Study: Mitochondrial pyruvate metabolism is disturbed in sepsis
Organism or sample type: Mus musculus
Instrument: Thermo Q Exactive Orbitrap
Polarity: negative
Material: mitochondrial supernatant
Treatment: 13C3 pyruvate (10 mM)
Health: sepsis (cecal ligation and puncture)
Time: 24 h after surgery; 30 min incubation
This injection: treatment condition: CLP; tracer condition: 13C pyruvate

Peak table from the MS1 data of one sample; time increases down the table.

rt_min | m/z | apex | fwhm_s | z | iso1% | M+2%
23.16 | 286.128 | 9.2e5 | 89 | - | - | -
23.16 | 475.278 | 9.2e5 | 13 | - | - | -
23.16 | 580.433 | 7.0e5 | 11 | - | - | -
23.16 | 450.296 | 5.5e5 | 11 | - | - | -
23.16 | 133.924 | 4.6e5 | 600 | - | - | -
23.16 | 450.234 | 3.4e5 | 17 | - | - | -
23.16 | 336.147 | 3.3e5 | 17 | - | - | -
23.17 | 209.105 | 1.1e6 | 28 | - | - | -
23.17 | 262.120 | 5.8e5 | 17 | - | - | -
23.17 | 508.347 | 5.7e5 | 15 | - | - | -
23.17 | 271.165 | 5.7e5 | 35 | - | - | -
23.17 | 386.253 | 3.5e5 | 18 | - | - | -
23.17 | 523.339 | 3.2e5 | 17 | - | - | -
23.18 | 309.150 | 3.3e5 | 14 | - | - | -
23.21 | 353.279 | 8.0e6 | 19 | 1 | 23 | -
23.21 | 220.134 | 7.2e5 | 29 | - | - | -
23.21 | 483.270 | 3.8e5 | 17 | - | - | -
23.21 | 468.344 | 3.3e5 | 15 | - | - | -
23.21 | 372.165 | 3.2e5 | 8 | - | - | -
23.22 | 223.145 | 5.1e6 | 19 | 1 | 13 | -
23.22 | 507.344 | 1.8e6 | 17 | - | - | -
23.22 | 225.100 | 7.6e5 | 14 | - | - | -
23.22 | 226.153 | 4.3e5 | 26 | - | - | -
23.22 | 97.066 | 3.4e5 | 30 | - | - | -
23.23 | 270.243 | 5.5e6 | 21 | 1 | 19 | -
23.23 | 102.932 | 3.2e5 | 419 | - | - | -
23.24 | 172.134 | 5.0e5 | 24 | - | - | -
23.26 | 354.063 | 1.1e6 | 13 | - | - | -
23.27 | 201.113 | 1.8e6 | 22 | - | - | -
23.27 | 165.056 | 5.4e5 | 18 | - | - | -
23.27 | 539.333 | 5.3e5 | 17 | - | - | -
23.28 | 244.118 | 1.5e6 | 23 | - | - | -
23.28 | 194.082 | 5.2e5 | 126 | - | - | -
23.28 | 164.084 | 3.2e5 | 17 | - | - | -
23.30 | 226.150 | 1.3e6 | 9 | - | - | -
23.31 | 99.009 | 8.7e5 | 2 | - | - | -
23.32 | 262.180 | 1.0e6 | 27 | - | - | -
23.32 | 313.183 | 3.4e5 | 47 | - | - | -
23.32 | 179.108 | 3.2e5 | 34 | - | - | -
23.33 | 226.139 | 7.2e5 | 8 | - | - | -
23.34 | 325.175 | 7.3e5 | 17 | - | - | -
23.34 | 315.118 | 7.0e5 | 17 | - | - | -
23.35 | 282.133 | 3.7e6 | 17 | 1 | 17 | -
23.35 | 314.159 | 1.3e6 | 95 | 1 | 23 | -
23.35 | 241.191 | 9.3e5 | 36 | - | - | -
23.35 | 99.009 | 8.5e5 | 5 | - | - | -
23.35 | 302.215 | 3.2e5 | 16 | - | - | -
23.37 | 301.212 | 1.5e6 | 22 | - | - | -
23.37 | 372.201 | 1.0e6 | 22 | - | - | -
23.38 | 180.103 | 2.3e6 | 19 | - | - | -
23.38 | 271.154 | 9.3e5 | 23 | - | - | -
23.39 | 300.144 | 1.1e6 | 43 | - | - | -
23.39 | 348.156 | 3.8e5 | 24 | - | - | -
23.39 | 373.233 | 3.2e5 | 32 | - | - | -
23.41 | 224.092 | 1.2e6 | 16 | - | - | -
23.42 | 210.113 | 5.8e6 | 16 | 1 | 12 | -
23.42 | 223.082 | 1.2e6 | 130 | - | - | -
23.42 | 99.009 | 8.4e5 | 3 | - | - | -
23.42 | 185.118 | 7.6e5 | 33 | - | - | -
23.43 | 244.154 | 5.0e6 | 22 | - | - | -
23.43 | 314.196 | 2.3e6 | 22 | 1 | 21 | -
23.43 | 258.170 | 1.0e6 | 35 | - | - | -
23.43 | 226.151 | 7.6e5 | 24 | - | - | -
23.43 | 297.180 | 4.8e5 | 19 | - | - | -
23.43 | 338.268 | 3.2e5 | 16 | - | - | -
23.46 | 245.158 | 6.2e5 | 21 | - | - | -
23.49 | 198.088 | 6.8e5 | 14 | - | - | -
23.50 | 282.206 | 1.4e6 | 36 | 1 | 20 | -
23.50 | 99.009 | 8.5e5 | 4 | - | - | -
23.50 | 140.080 | 4.3e5 | 19 | - | - | -
23.51 | 379.295 | 1.1e6 | 18 | 1 | 27 | -
23.51 | 221.129 | 3.8e5 | 22 | - | - | -
23.52 | 342.226 | 1.0e6 | 32 | 1 | 21 | -
23.54 | 251.115 | 8.7e5 | 18 | - | - | -
23.54 | 99.009 | 8.3e5 | 3 | - | - | -
23.55 | 116.928 | 1.0e7 | 16 | - | - | -
23.55 | 139.076 | 4.8e6 | 20 | - | - | -
23.55 | 137.061 | 3.5e5 | 87 | - | - | -
23.56 | 196.098 | 2.0e6 | 29 | - | - | -
23.56 | 339.300 | 1.3e6 | 29 | 1 | 24 | -
23.56 | 344.261 | 5.1e5 | 29 | - | - | -
23.57 | 283.238 | 8.1e5 | 32 | - | - | -
23.59 | 215.128 | 4.5e6 | 16 | 1 | 12 | -
23.60 | 329.206 | 5.7e5 | 24 | - | - | -
23.61 | 206.118 | 3.0e6 | 20 | - | - | -
23.61 | 343.258 | 2.6e6 | 32 | - | - | -
23.61 | 226.139 | 4.6e5 | 22 | - | - | -
23.64 | 283.165 | 3.6e5 | 52 | - | - | -
23.64 | 313.248 | 3.4e5 | 39 | - | - | -
23.64 | 323.196 | 3.4e5 | 52 | - | - | -
23.65 | 332.162 | 4.0e5 | 24 | - | - | -
23.67 | 284.113 | 4.6e5 | 19 | - | - | -
23.67 | 207.122 | 4.3e5 | 21 | - | - | -
23.67 | 226.150 | 4.3e5 | 16 | - | - | -
23.67 | 264.136 | 4.0e5 | 37 | - | - | -
23.68 | 127.113 | 1.7e6 | 18 | - | - | -
23.68 | 99.009 | 9.4e5 | 5 | - | - | -
23.68 | 273.189 | 4.2e5 | 36 | - | - | -
23.69 | 213.169 | 1.2e6 | 22 | - | - | -
23.70 | 324.180 | 3.4e5 | 61 | - | - | -
23.70 | 385.305 | 3.2e5 | 32 | - | - | -
23.70 | 356.169 | 3.2e5 | 37 | - | - | -
23.71 | 273.181 | 4.1e5 | 21 | - | - | -
23.71 | 271.129 | 3.6e5 | 16 | - | - | -
23.72 | 212.165 | 8.8e6 | 25 | - | - | -
23.72 | 265.131 | 3.4e5 | 20 | - | - | -
23.73 | 295.201 | 7.8e5 | 28 | - | - | -
23.73 | 208.097 | 6.8e5 | 41 | - | - | -
23.75 | 224.165 | 1.4e6 | 36 | - | - | -
23.75 | 238.108 | 1.1e6 | 22 | - | - | -
23.75 | 252.087 | 6.9e5 | 14 | - | - | -
23.75 | 344.169 | 3.9e5 | 135 | - | - | -
23.76 | 264.123 | 1.6e6 | 17 | - | - | -
23.76 | 411.321 | 1.1e6 | 18 | - | - | -
23.76 | 316.167 | 8.2e5 | 22 | - | - | -
23.76 | 343.185 | 7.9e5 | 19 | - | - | -
23.76 | 211.097 | 3.7e5 | 23 | - | - | -
23.78 | 181.123 | 4.2e5 | 41 | - | - | -
23.79 | 400.325 | 1.0e6 | 31 | - | - | -
23.79 | 355.222 | 4.0e5 | 37 | - | - | -
23.79 | 341.242 | 3.8e5 | 143 | - | - | -
23.80 | 168.139 | 1.1e6 | 29 | - | - | -
23.80 | 357.274 | 3.3e5 | 56 | - | - | -
23.81 | 207.150 | 2.8e6 | 29 | - | - | -
23.81 | 99.009 | 9.0e5 | 7 | - | - | -
23.82 | 184.098 | 2.3e6 | 17 | - | - | -
23.82 | 220.097 | 2.2e6 | 13 | - | - | -
23.82 | 129.092 | 1.7e6 | 25 | - | - | -
23.83 | 253.155 | 3.1e6 | 26 | - | - | -
23.83 | 375.277 | 5.1e5 | 28 | - | - | -
23.83 | 292.154 | 4.0e5 | 51 | - | - | -
23.84 | 399.321 | 4.3e6 | 32 | - | - | -
23.84 | 123.081 | 1.4e6 | 18 | - | - | -
23.84 | 271.137 | 9.1e5 | 18 | - | - | -
23.86 | 208.153 | 4.3e5 | 31 | - | - | -
23.87 | 300.180 | 9.9e6 | 17 | - | - | -
23.87 | 270.134 | 6.3e6 | 23 | - | - | -
23.87 | 467.312 | 4.5e5 | 13 | - | - | -
23.87 | 343.222 | 4.0e5 | 26 | - | - | -
23.87 | 322.164 | 3.5e5 | 31 | - | - | -
23.87 | 206.155 | 3.5e5 | 25 | - | - | -
23.87 | 315.199 | 3.2e5 | 21 | - | - | -
23.88 | 141.092 | 1.1e7 | 25 | 1 | 8 | -
23.88 | 213.113 | 7.5e6 | 12 | 1 | 11 | -
23.88 | 169.123 | 1.1e6 | 14 | - | - | -
23.88 | 287.196 | 8.6e5 | 22 | - | - | -
23.88 | 276.136 | 5.8e5 | 13 | - | - | -
23.88 | 254.158 | 4.9e5 | 28 | - | - | -
23.88 | 242.145 | 3.8e5 | 2 | - | - | -
23.89 | 260.149 | 6.1e6 | 13 | - | - | -
23.89 | 285.253 | 7.6e5 | 19 | - | - | -
23.89 | 223.153 | 4.1e5 | 24 | - | - | -
23.89 | 327.227 | 3.7e5 | 34 | - | - | -
23.89 | 358.185 | 3.3e5 | 78 | - | - | -
23.89 | 243.170 | 3.2e5 | 41 | - | - | -
23.90 | 301.183 | 1.5e6 | 18 | - | - | -
23.90 | 370.185 | 4.2e5 | 51 | - | - | -
23.92 | 242.175 | 8.1e6 | 19 | 1 | 14 | -
23.92 | 313.212 | 3.0e6 | 21 | 1 | 18 | -
23.92 | 274.129 | 1.2e6 | 29 | - | - | -
23.92 | 192.139 | 9.7e5 | 34 | - | - | -
23.92 | 261.153 | 8.0e5 | 14 | - | - | -
23.92 | 299.232 | 6.5e5 | 26 | - | - | -
23.93 | 222.149 | 2.7e6 | 26 | - | - | -
23.93 | 268.191 | 2.0e6 | 30 | - | - | -
23.93 | 225.113 | 6.3e5 | 30 | - | - | -
23.93 | 210.066 | 4.0e5 | 68 | - | - | -
23.94 | 242.132 | 1.9e6 | 5 | - | - | -
23.95 | 359.253 | 3.7e5 | 54 | - | - | -
23.96 | 483.307 | 1.9e6 | 11 | 1 | 26 | -
23.96 | 327.263 | 1.2e6 | 18 | - | - | -
23.96 | 99.009 | 9.5e5 | 5 | - | - | -
23.96 | 173.909 | 3.7e5 | 70 | - | - | -
23.96 | 241.108 | 3.7e5 | 19 | - | - | -
23.96 | 269.194 | 3.5e5 | 28 | - | - | -
23.96 | 216.132 | 3.4e5 | 13 | - | - | -
23.97 | 272.149 | 1.5e6 | 21 | - | - | -
23.97 | 264.123 | 8.3e5 | 2 | - | - | -
23.98 | 140.108 | 1.7e6 | 19 | - | - | -
23.98 | 241.155 | 5.2e5 | 68 | - | - | -
24.00 | 196.134 | 6.0e6 | 20 | 1 | 13 | -
24.00 | 253.191 | 7.1e5 | 19 | - | - | -
24.00 | 338.126 | 5.2e5 | 17 | - | - | -
24.00 | 152.144 | 4.5e5 | 15 | - | - | -
24.00 | 486.326 | 3.6e5 | 13 | - | - | -
24.02 | 244.143 | 2.8e6 | 16 | 1 | 17 | -
24.02 | 264.123 | 7.3e5 | 2 | - | - | -
24.02 | 315.227 | 4.2e5 | 45 | - | - | -
24.02 | 525.318 | 3.8e5 | 23 | - | - | -
24.03 | 486.289 | 4.3e6 | 12 | 1 | 18 | -
24.03 | 355.258 | 1.5e6 | 17 | 1 | 21 | -
24.03 | 343.066 | 5.0e5 | 17 | - | - | -
24.04 | 483.270 | 6.6e5 | 13 | - | - | -
24.05 | 198.150 | 2.0e6 | 20 | 1 | 16 | -
24.05 | 305.134 | 7.5e5 | 16 | - | - | -
24.05 | 471.307 | 7.4e5 | 35 | - | - | -
24.05 | 507.269 | 6.6e5 | 13 | - | - | -
24.05 | 167.071 | 3.4e5 | 22 | - | - | -
24.06 | 342.063 | 5.2e6 | 17 | - | - | -
24.06 | 452.213 | 3.6e6 | 16 | - | - | -
